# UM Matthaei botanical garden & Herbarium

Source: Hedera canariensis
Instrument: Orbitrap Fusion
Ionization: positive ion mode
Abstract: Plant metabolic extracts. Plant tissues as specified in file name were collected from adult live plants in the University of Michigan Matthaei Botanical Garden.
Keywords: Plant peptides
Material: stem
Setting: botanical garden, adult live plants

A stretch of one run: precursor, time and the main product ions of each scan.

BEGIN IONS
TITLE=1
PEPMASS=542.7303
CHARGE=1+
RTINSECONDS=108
122.924 77
206.885 100
290.847 19
END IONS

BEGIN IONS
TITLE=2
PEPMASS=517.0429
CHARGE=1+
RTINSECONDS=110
50.913 4
183.093 6
192.998 100
202.209 7
208.973 46
328.234 6
347.034 26
360.700 6
363.008 13
END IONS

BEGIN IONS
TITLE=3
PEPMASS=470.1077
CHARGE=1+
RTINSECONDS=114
280.023 23
281.031 4
294.039 30
322.034 5
334.033 9
335.042 16
336.049 23
362.063 4
379.070 5
470.107 100
END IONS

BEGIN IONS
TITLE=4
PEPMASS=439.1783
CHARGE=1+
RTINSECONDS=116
179.118 60
223.107 79
231.083 61
235.993 18
339.278 23
348.170 78
360.169 25
377.196 100
407.212 100
421.195 38
END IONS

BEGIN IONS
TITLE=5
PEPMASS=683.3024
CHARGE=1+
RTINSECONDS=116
341.185 38
503.238 15
521.248 58
665.301 2
683.301 100
END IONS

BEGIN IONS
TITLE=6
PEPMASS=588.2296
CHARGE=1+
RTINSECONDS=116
119.049 2
123.044 3
136.076 28
147.044 2
165.054 51
167.070 3
182.081 100
227.091 3
END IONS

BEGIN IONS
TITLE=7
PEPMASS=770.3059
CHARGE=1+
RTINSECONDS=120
109.066 4
151.075 4
179.070 39
197.080 28
215.091 100
341.122 4
359.133 5
373.211 10
374.216 10
745.669 4
END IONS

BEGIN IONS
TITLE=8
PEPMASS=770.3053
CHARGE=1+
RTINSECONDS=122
179.070 43
197.081 33
215.091 100
359.131 5
373.213 25
374.215 21
385.176 9
386.178 10
745.570 7
752.476 5
END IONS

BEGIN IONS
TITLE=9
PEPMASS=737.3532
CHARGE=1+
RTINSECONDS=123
78.966 5
321.058 10
327.170 7
341.186 16
343.201 15
361.051 26
369.180 100
373.212 56
375.219 7
587.884 6
END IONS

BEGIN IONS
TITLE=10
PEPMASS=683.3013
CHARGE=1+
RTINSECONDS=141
104.956 4
201.914 4
289.924 5
312.844 5
341.184 34
388.377 5
521.247 18
522.090 6
619.970 5
683.301 100
END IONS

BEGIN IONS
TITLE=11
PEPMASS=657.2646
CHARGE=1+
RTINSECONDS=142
74.932 3
311.176 18
341.187 11
395.908 4
522.628 5
579.664 4
639.252 32
646.035 5
657.264 100
END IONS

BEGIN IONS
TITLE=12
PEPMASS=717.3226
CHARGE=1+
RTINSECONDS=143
54.938 5
82.920 6
291.963 6
341.185 89
371.192 14
518.467 7
717.323 100
END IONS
